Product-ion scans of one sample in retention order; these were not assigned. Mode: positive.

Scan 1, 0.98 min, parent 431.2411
strong (>30%): 217.1163
medium (5-30%): 155.0739 157.0966 195.9695 205.0672 208.1181 218.1267 233.1412 235.0918 256.1351 300.1475 304.0647 378.1698 405.1871

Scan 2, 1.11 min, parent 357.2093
strong (>30%): 147.0790 244.1271
medium (5-30%): 70.0652 86.0928 114.0883 130.0493 148.0791 183.1389 186.9655 211.1366 227.1032 229.1686 272.7918 329.6811

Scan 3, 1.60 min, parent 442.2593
strong (>30%): 213.0904 230.1152
medium (5-30%): 70.0626 131.8315 133.0639 144.0307 169.1186 184.1521 185.0901 185.1683 227.1081 231.1122 244.1269 342.1102

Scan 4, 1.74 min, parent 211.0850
strong (>30%): 168.0679 183.0923 196.0620 211.0836
medium (5-30%): 169.0698 197.0649
weak (<5%): 91.0531 105.0430 141.0550 167.0608 179.0710 181.0684 182.0819 194.0827

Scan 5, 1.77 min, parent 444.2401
strong (>30%): 147.0737 244.1292
medium (5-30%): 70.0646 86.0946 130.0500 148.0770 173.1276 213.0874 227.1020 230.1100 245.1301
weak (<5%): 174.1289 197.1316 233.0765

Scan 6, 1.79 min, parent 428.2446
strong (>30%): 147.0766 244.1285
medium (5-30%): 85.0373 86.0927 127.1172 130.0467 131.0641 139.0861 157.1239 169.0274 211.1362 227.1067 233.0413 396.1292

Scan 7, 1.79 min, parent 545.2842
strong (>30%): 215.1365 230.1125
medium (5-30%): 119.0792 153.1040 181.1027 195.0747 200.1101 203.0995 213.0818 235.0917 298.1662 316.1845 331.1668 332.1422

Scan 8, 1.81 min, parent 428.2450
strong (>30%): 244.1290
medium (5-30%): 86.0952 130.0489 147.0747 157.1298 217.1149 218.1305 227.1029 245.1290 323.7242 412.2107
weak (<5%): 186.0599 229.1111 330.0627

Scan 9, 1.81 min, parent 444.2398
strong (>30%): 147.0761 230.1123 244.1304
medium (5-30%): 86.1024 169.1301 171.1138 175.1310 185.1702 197.1225 200.1230 213.0995 227.1031 245.1218 283.0883

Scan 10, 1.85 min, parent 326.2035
strong (>30%): 213.1189
medium (5-30%): 70.0619 99.0617 110.0598 129.1085 146.0341 166.0508 180.0406 183.1475 190.0295 191.0312 229.1439 322.1320 323.1167

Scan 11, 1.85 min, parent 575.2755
strong (>30%): 217.1338 234.1079 245.1249 331.1629 428.2154
medium (5-30%): 120.0750 198.1228 218.1305 226.1186 227.1240 246.1357 342.1762 377.2042 429.2234

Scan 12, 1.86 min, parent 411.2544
strong (>30%): 86.0937 213.1217 244.1309
medium (5-30%): 70.0673 147.0742 153.1036 214.1247 227.1020 228.1080 245.1068 267.0988
weak (<5%): 136.0806 175.0768 188.0685

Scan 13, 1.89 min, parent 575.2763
strong (>30%): 217.1306 226.1210 234.1075 245.1287 331.1596 428.2104
medium (5-30%): 120.0840 195.1081 215.1346 227.0958 244.1234 314.1319 341.1908 429.2138

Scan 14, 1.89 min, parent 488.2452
strong (>30%): 182.0430 217.1303 229.1548 244.1308 245.1245 341.1794
medium (5-30%): 114.0881 120.0779 129.0649 147.0710 199.0783 218.1323 219.1412 327.2199

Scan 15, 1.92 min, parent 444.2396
strong (>30%): 147.0722 173.1310 244.1284
medium (5-30%): 148.0726 199.1090 213.0859 217.1182 227.1040 230.1141 231.1099 259.1129 261.1176 263.1052 284.1082

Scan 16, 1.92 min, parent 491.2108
strong (>30%): 182.0426 229.1522
medium (5-30%): 111.0518 120.0814 130.0512 147.0759 183.0466 195.1143 217.1293 221.0632 244.1305 245.1199 297.1913 341.1826

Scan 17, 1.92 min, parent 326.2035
strong (>30%): 213.1221
medium (5-30%): 70.0626 70.9940 116.0690 128.0533 172.0425 173.0454 173.1293 183.1466 185.1569 190.0321 214.1263 215.1342 232.0918

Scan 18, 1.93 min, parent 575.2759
strong (>30%): 217.1298 331.1559 428.2128
medium (5-30%): 120.0813 226.1228 234.1063 244.1301 245.1316 261.1285 265.2019 342.1810 359.1501 429.2197 575.2714

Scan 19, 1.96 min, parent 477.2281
strong (>30%): 151.0627 214.0543 229.1541
medium (5-30%): 70.0627 108.1028 150.0539 157.0946 168.0661 217.1125 230.1520 237.1230 249.0918 312.1887 376.1891

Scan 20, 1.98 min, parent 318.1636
strong (>30%): 300.1710
medium (5-30%): 70.0627 84.0775 120.0825 125.0708 130.0768 153.0997 181.1033 217.1344 227.1173 228.1235 244.1652 255.1125 301.1729

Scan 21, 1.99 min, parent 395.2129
strong (>30%): 110.0713 155.0897 217.1203 249.0994 266.1282 363.1737
medium (5-30%): 70.0667 169.0967 235.1255 250.1019 267.1382 329.1487 339.2015 346.1410

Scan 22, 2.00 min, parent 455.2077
strong (>30%): 215.1389 245.1132
medium (5-30%): 70.0626 102.0530 145.0115 169.1187 170.0899 181.0952 185.1772 195.0762 216.1406 234.9458 342.1692 393.0526

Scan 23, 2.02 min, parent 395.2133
strong (>30%): 110.0699 155.0910 217.1216 266.1245
medium (5-30%): 111.0697 123.0595 177.0850 183.1500 221.0972 235.1230 249.0972 296.1632 322.1792 328.1434

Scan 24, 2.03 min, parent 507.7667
strong (>30%): 70.0636 217.1154 249.0980 266.1302 314.1692 345.1650 346.1449 363.1851 474.2120
medium (5-30%): 191.0851 208.1079 209.0943 237.1157 473.2180

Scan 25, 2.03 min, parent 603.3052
strong (>30%): 244.1294
medium (5-30%): 136.0732 147.0772 169.1320 197.1278 215.1380 245.1299 261.1207 360.1927 504.2406
weak (<5%): 233.1275 287.1351 326.1608 603.3007

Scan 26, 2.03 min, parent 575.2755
strong (>30%): 120.0800 198.1240 217.1298 245.1264 331.1664 428.2120
medium (5-30%): 101.0702 196.1037 215.1413 226.1146 227.1080 324.1602 345.6561 429.2196

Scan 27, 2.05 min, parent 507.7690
strong (>30%): 217.1180 266.1281 314.1736 363.1780 474.2120
medium (5-30%): 110.0700 155.0921 191.0788 235.1168 237.1156 315.1740 328.1835 345.1646 346.1552

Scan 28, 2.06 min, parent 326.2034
strong (>30%): 70.0611 183.1480 208.1081 229.1564
medium (5-30%): 116.0738 172.0428 180.1202 184.1521 211.1439 215.1414 276.1704 277.1569 296.1617 322.1861

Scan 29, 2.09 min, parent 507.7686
strong (>30%): 217.1170 314.1724 363.1787 474.2057
medium (5-30%): 70.0622 180.1125 208.1081 237.1178 266.1264 318.1555 345.1668 446.2190 473.2331 491.2415

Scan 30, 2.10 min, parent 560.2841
strong (>30%): 203.1008 217.1179 231.0967
medium (5-30%): 185.0894 218.1239
weak (<5%): 70.0626 86.0963 168.0638 199.1055 204.0998 232.1031 245.1131 330.2105 344.1787

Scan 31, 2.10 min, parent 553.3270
strong (>30%): 244.1290
medium (5-30%): 130.0461 147.0764 183.1507 184.1122 201.1196 211.1441 212.1065 213.0907 229.1528 245.1332 327.1733 440.2522
weak (<5%): 344.2121

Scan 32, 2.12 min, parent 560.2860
strong (>30%): 203.0987 217.1184 231.0970
medium (5-30%): 86.0924 116.0712 168.0626 169.0939 218.1177 245.1125 316.1688 330.2030
weak (<5%): 141.1006 170.0900 232.0997

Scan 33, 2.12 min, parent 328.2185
strong (>30%): 183.1476 215.1407 229.1554
medium (5-30%): 86.0928 116.0712 118.0851 173.0494 180.1119 181.0978 190.0293 209.0878 213.1156 230.1557 276.1786

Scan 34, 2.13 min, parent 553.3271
strong (>30%): 244.1293
medium (5-30%): 147.0751 211.1449 212.1073 245.1310
weak (<5%): 70.0638 169.1353 171.0723 183.1525 227.1027 229.1518 230.1108 327.1684 553.3334

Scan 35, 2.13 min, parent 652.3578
strong (>30%): 314.1719
medium (5-30%): 207.1012 208.1086 217.1189 226.1253 276.1755 315.1724 321.1921 322.1727 339.2004 634.3546
weak (<5%): 181.0921 491.7196 635.3906

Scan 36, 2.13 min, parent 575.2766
strong (>30%): 120.0805 217.1250 226.1194 245.1324 331.1632 428.2157
medium (5-30%): 183.1459 195.1144 216.0968 218.1376 229.1451 244.1284 366.8040 429.2130

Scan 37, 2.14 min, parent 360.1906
strong (>30%): 229.1549
medium (5-30%): 70.0620 86.0949 104.0507 120.0813 122.0380 152.0806 187.1049 194.1362 230.1538 230.7925 239.0969 248.1803 256.1460

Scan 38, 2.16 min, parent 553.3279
strong (>30%): 244.1297
medium (5-30%): 147.0754 183.1491 211.1441 245.1332
weak (<5%): 130.0481 169.1264 184.1442 197.1310 212.1402 227.1033 310.2131 343.2018 553.3356

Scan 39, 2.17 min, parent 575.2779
strong (>30%): 217.1299 218.1335 245.1263 331.1628 428.2128
medium (5-30%): 120.0804 129.1014 198.1273 213.1263 226.1157 234.1109 244.1301 429.2082 447.2540

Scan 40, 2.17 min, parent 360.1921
strong (>30%): 229.1518
medium (5-30%): 70.0627 86.0928 98.0620 128.1039 158.1133 183.1502 186.0949 204.0741 211.1509 230.1517 247.1208 263.1454 297.9721

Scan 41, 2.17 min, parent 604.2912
strong (>30%): 136.0758 169.1350 197.1290 227.1007 244.1258 245.1210 261.1231 326.1684 327.1628 360.1880 441.2303
medium (5-30%): 233.1303 462.2384 489.2381

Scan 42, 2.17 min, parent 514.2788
strong (>30%): 155.0807 243.1299 284.1240 415.2164
medium (5-30%): 86.0987 159.0766 187.0694 197.1264 213.1232 254.1607 256.1293 355.1955 416.2215 430.1712

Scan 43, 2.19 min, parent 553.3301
strong (>30%): 244.1300
medium (5-30%): 147.0762 183.1483 211.1443 245.1319
weak (<5%): 70.0644 227.1036 292.2020 310.2133 343.1980 553.3360

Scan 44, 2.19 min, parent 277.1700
strong (>30%): 86.0940 169.1322 183.1497 211.1429
medium (5-30%): 70.0639 84.0417 130.0501 147.0749 194.1350 197.1283 212.1479 227.1024 244.1295 264.2085

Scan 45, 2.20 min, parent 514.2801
strong (>30%): 155.0822 284.1241 415.2189
medium (5-30%): 159.0746 169.1336 187.0743 197.1279 243.1342 256.1268 285.1238 302.1352 318.1687 383.1916 416.2177

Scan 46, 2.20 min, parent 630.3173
strong (>30%): 244.1288
medium (5-30%): 129.1049 147.0758 227.1047 245.1309 387.2094 391.1946 415.2089 484.2578
weak (<5%): 215.1006 337.1966 338.1783 369.2037 370.1888

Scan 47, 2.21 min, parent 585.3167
strong (>30%): 183.1460 211.1457 226.1202 355.1606 357.1783 455.2128 472.2420
medium (5-30%): 70.0627 198.1242 258.1056 327.1725 339.1985 356.1674 585.3254

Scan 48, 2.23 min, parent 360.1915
strong (>30%): 229.1540
medium (5-30%): 70.0670 104.0529 120.0815 153.0997 183.1449 217.1370 230.1588 247.1049 263.1375
weak (<5%): 181.0915 216.1020 245.1171 282.0707

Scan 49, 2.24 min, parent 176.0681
strong (>30%): 159.0668
medium (5-30%): 103.0538 120.0427 130.0637 158.0615 160.0683 174.0869 176.0704
weak (<5%): 92.0462 119.0390 131.0675 134.0612 144.0433 161.0432

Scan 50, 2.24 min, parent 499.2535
strong (>30%): 217.1193 300.1528 302.1435 314.1718 346.1525 363.1745 447.2058 474.2072
medium (5-30%): 181.0930 218.1241 266.1276 284.1255 446.2190 475.2085

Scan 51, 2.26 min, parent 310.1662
strong (>30%): 70.0640 147.1100 217.1346 244.1643
medium (5-30%): 84.0800 104.0564 120.0796 129.1040 130.0860 218.1338 226.1552 227.1396 245.1598 300.1654

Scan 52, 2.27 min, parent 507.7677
strong (>30%): 217.1181 314.1712 346.1500 363.1711
medium (5-30%): 110.0700 181.0972 191.0855 235.1079 266.1237 286.1312 328.1802 345.1671 474.2104 475.2082

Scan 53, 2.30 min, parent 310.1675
strong (>30%): 70.0641 84.0794 120.0808 147.1124 217.1329 244.1653
medium (5-30%): 104.0495 121.0806 129.1023 130.0855 209.1288 218.1409 226.1537 300.1699

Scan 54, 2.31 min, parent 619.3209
strong (>30%): 244.1640 245.1332 376.1677 619.3297
medium (5-30%): 120.0790 181.0925 201.1068 217.1317 229.1035 358.1478 377.1732 391.2405 488.2970 601.3118

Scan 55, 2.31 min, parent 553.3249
strong (>30%): 212.1042 229.1486 230.1095 244.1283
medium (5-30%): 70.0645 120.0810 183.1517 211.1431 217.0770 235.1114 245.1158 314.6591 325.1934 440.2448

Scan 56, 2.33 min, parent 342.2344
strong (>30%): 229.1537
medium (5-30%): 86.0927 116.0643 150.0983 171.0806 184.0829 192.0811 211.1456 230.1604 235.1021 243.1250 248.0998 263.1506 268.1118

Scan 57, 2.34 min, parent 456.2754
strong (>30%): 169.1331 226.1145 242.1525 243.1352 245.1240 357.2101
medium (5-30%): 70.0626 197.1279 244.1215 260.1616 263.1347 307.1676 340.1895 360.1871

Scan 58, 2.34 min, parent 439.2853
strong (>30%): 183.1500 211.1436 229.1550 326.2108
medium (5-30%): 86.0927 116.0677 181.0685 184.1435 213.1231 265.8147 274.1864 276.1285 327.2068 380.2186

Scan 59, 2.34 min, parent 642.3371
strong (>30%): 198.1235 226.1193 312.1542 355.1571 472.2377
medium (5-30%): 115.0834 185.1645 227.1264 229.1170 230.1124 266.1479 330.1659 357.1746 473.2534

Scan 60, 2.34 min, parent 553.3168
strong (>30%): 229.1533 230.1132 244.1283
medium (5-30%): 169.1352 183.1459 184.1108 211.1409 212.1008 213.0943 231.1217 283.1421 308.1583 309.1414 440.2472

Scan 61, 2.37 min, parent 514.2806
strong (>30%): 229.1541
medium (5-30%): 70.0625 159.0764 187.0693 230.1591
weak (<5%): 72.0797 160.0724 183.1459 231.1539 241.1195 242.1233 328.2238

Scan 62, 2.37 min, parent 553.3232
strong (>30%): 183.1520 212.1039 229.1555 244.1327 309.1493
medium (5-30%): 167.0822 211.1435 213.1233 267.1337 308.1637 325.1883 343.2019 422.2512 440.2492

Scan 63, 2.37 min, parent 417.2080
strong (>30%): 127.0846 155.0797
medium (5-30%): 70.0599 116.0713 120.0788 156.0821 171.0308 202.1092 217.1284 229.1507 245.1273 279.1071 280.1153 302.1444

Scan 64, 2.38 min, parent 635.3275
strong (>30%): 217.1235 277.0833 314.1730
medium (5-30%): 99.0937 102.0468 196.0596 199.1149 229.1440 245.1379 315.1745 332.1745 348.6617 360.1835 427.2544

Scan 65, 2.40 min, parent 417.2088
strong (>30%): 120.0801 127.0857 155.0819
medium (5-30%): 70.0618 116.0686 156.0841 217.1324 245.1285 247.1343 256.1348 263.1435 274.1519 302.1462 355.2383

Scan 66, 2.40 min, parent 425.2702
strong (>30%): 169.1313 183.1499 197.1265 211.1416
medium (5-30%): 70.0648 86.0948 116.0688 170.1336 198.1270 212.1395 215.1387 282.2173 310.2137 312.1872

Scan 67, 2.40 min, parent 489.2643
strong (>30%): 136.0760 183.1481 211.1436 233.1275 261.1230 279.1375
medium (5-30%): 70.0642 116.0673 184.1526 212.1494 245.1243 263.1374 374.2050 376.1902

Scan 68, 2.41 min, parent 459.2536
strong (>30%): 263.1411 360.1955
medium (5-30%): 70.0644 98.0621 126.0489 169.1330 195.1179 197.1251 227.1179 264.1311 306.1589 313.1468 337.1533 361.1928

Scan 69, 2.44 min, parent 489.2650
strong (>30%): 136.0721 183.1455 211.1449 233.1292 261.1234 263.1391 279.1354
medium (5-30%): 98.0557 116.0668 217.1292 245.1288 343.1982 376.1862 411.4092

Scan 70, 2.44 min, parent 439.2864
strong (>30%): 183.1477 211.1434 229.1533 326.2088
medium (5-30%): 70.0633 86.0949 98.0579 126.0550 155.1537 166.1149 184.1526 230.1572 244.1301 327.2054

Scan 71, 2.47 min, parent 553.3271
strong (>30%): 212.1017 229.1525 244.1291 326.2020
medium (5-30%): 141.1082 195.1096 211.0717 211.1489 213.1084 300.1547 309.1521 315.1305 325.1873 354.1697

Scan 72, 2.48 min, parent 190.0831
strong (>30%): 159.0628 172.0759
medium (5-30%): 120.0412 130.0635 134.0510 144.0423 160.1073 162.0538 163.0566 173.0841 174.0821 188.1031 190.0849
weak (<5%): 145.0653

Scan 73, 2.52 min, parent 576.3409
strong (>30%): 110.0730 183.1469 211.1439 223.1556 251.1518 326.2119
medium (5-30%): 155.0823 167.1434 173.1293 178.1287 212.1465 229.1497 245.1170 465.2444

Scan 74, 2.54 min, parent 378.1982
strong (>30%): 70.0623 86.0961 157.0652 203.0680 212.1032 229.1537 309.1445
medium (5-30%): 125.0717 141.0995 167.0819 175.0675 184.1041 263.1509 316.1412

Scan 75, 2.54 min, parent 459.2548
strong (>30%): 263.1403 360.1917
medium (5-30%): 70.0636 98.0578 169.1315 170.1333 195.1095 197.1294 264.1414 361.1911
weak (<5%): 99.0619 116.0713 126.0543 362.2041

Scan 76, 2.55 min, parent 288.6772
strong (>30%): 110.0705 116.0687 178.1318 223.1553
medium (5-30%): 70.0634 86.0928 166.0903 179.1331 183.1503 201.0984 205.1409 206.1219 224.1539 252.1526

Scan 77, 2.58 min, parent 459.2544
strong (>30%): 169.1320 263.1395 360.1910 364.2208
medium (5-30%): 70.0626 72.0790 98.0575 126.0546 167.1154 195.1197 197.1253 251.1377 264.1426 361.1963

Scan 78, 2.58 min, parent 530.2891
strong (>30%): 155.0788 229.1526
medium (5-30%): 127.0830 128.0821 184.1694 217.1327 230.1559 245.1264 270.1450 286.1755 302.1450 383.2260 400.3015 403.1505

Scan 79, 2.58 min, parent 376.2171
strong (>30%): 120.0814 229.1554
medium (5-30%): 70.0598 93.0713 150.0514 153.0962 183.1476 217.1432 230.1587 231.1551 240.0933 245.1232 280.1426 310.1420

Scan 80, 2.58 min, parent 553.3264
strong (>30%): 229.1550 326.2082 327.2119
medium (5-30%): 70.0626 183.1432 195.1105 200.1395 211.1464 230.1602 244.1299 267.1300 344.1950 428.0187 439.1892

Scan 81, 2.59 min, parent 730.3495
strong (>30%): 217.1294 244.1654
medium (5-30%): 129.1019 147.1102 167.0782 226.1555 227.1452 340.1308 439.2957 440.2938 459.2030 487.1944 488.2846 489.2922

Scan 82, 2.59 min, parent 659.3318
strong (>30%): 227.1009 344.1816
medium (5-30%): 120.0784 141.1026 169.1003 199.1091 217.1282 229.1201 326.1712 345.1875 374.1528 491.2398 492.2563 657.3234

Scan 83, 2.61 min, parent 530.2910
strong (>30%): 155.0806 217.1323 229.1549 286.1787
medium (5-30%): 120.0818 127.0840 230.1576 245.1299 252.1339 269.1611 284.1413 287.1797 302.1499 383.2261

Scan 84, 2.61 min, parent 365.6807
strong (>30%): 147.1138 167.0798 244.1652
medium (5-30%): 84.0798 130.0824 168.0840 199.0875 217.1316 218.1306 226.1485 245.1230 270.1974 287.0705 314.1850

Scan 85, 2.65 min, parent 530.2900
strong (>30%): 229.1535
medium (5-30%): 70.0660 120.0804 127.0889 155.0805 217.1313 230.1564 245.1312 274.1479 284.1404 286.1786 383.2261 384.2349
weak (<5%): 337.2212

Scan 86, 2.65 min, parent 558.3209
strong (>30%): 263.1386 360.1915
medium (5-30%): 229.1566 264.1438 361.1944
weak (<5%): 70.0654 120.0786 166.0822 171.1470 197.1231 199.1376 231.1608 327.2142 345.6687

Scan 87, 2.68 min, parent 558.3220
strong (>30%): 263.1382 360.1929
medium (5-30%): 70.0643 171.1474 195.1164 199.1395 264.1406 361.2010
weak (<5%): 71.0693 126.0560 166.0828 169.0993 265.1440 374.0421

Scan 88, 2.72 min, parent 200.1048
strong (>30%): 184.0754 200.1062
medium (5-30%): 101.0382 105.0496 130.0620 144.0766 156.0840 159.0642 160.0750 168.0774 172.0746 174.9709 181.0942 185.0813

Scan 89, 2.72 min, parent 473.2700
strong (>30%): 217.1333 229.1539
medium (5-30%): 70.0680 215.1424 218.1376 230.1592 245.1256 263.1372 341.0735
weak (<5%): 120.0952 191.1459 216.0925 316.1087 324.2292

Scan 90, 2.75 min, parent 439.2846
strong (>30%): 183.1467 229.1552 326.2073
medium (5-30%): 70.0635 86.0909 98.0571 126.0560 211.1427 213.1255 223.0916 230.1549 258.1801 268.1269 327.2131

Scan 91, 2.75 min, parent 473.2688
strong (>30%): 217.1350 229.1573
medium (5-30%): 70.0642 101.0703 197.1765 227.0985 230.1637 245.1221 264.1546 268.1687 298.1701 306.1141 329.1719 418.0422

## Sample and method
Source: Pseudomonas aeruginosa
MS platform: microTOF LC
Preparation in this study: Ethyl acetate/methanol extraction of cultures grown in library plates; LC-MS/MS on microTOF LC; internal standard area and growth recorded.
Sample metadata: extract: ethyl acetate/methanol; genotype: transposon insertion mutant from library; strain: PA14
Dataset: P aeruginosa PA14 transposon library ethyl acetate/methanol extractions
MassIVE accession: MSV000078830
